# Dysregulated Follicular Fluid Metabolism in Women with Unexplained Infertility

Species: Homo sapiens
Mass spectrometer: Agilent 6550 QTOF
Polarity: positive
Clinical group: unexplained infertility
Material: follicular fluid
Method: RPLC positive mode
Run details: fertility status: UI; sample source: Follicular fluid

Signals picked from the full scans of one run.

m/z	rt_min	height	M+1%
583.2507	8.25	3.7e3	-
356.2421	8.25	3.4e3	-
612.3778	8.29	2.4e4	56
481.2563	8.29	2.0e4	-
612.7993	8.29	1.4e4	56
279.2266	8.29	1.4e4	-
489.2406	8.29	1.3e4	-
984.5810	8.29	1.2e4	-
492.2503	8.29	1.2e4	-
961.5056	8.29	1.2e4	-
615.2771	8.29	1.1e4	-
515.7404	8.29	1.0e4	-
447.2336	8.29	9.9e3	-
503.7844	8.29	9.0e3	-
594.8165	8.29	8.7e3	-
626.3594	8.29	7.4e3	101
493.2995	8.29	5.8e3	-
321.2356	8.29	4.8e3	-
256.2952	8.33	1.3e4	-
399.2631	8.33	1.2e4	-
659.8544	8.33	1.0e4	60
227.1239	8.33	9.5e3	-
121.0628	8.33	9.4e3	-
384.3056	8.33	7.8e3	-
353.2625	8.33	7.3e3	-
394.3092	8.33	4.5e3	-
381.3094	8.33	4.3e3	-
657.3787	8.39	2.1e4	63
634.8128	8.39	1.9e4	60
484.3766	8.39	1.2e4	32
616.8288	8.39	1.1e4	67
422.3379	8.39	1.0e4	-
637.2901	8.39	9.9e3	65
297.2344	8.39	9.5e3	-
648.8694	8.39	8.0e3	-
627.8704	8.39	7.0e3	-
444.3253	8.39	6.8e3	-
319.2200	8.39	6.3e3	-
183.1342	8.39	4.9e3	-
193.1550	8.39	3.9e3	-
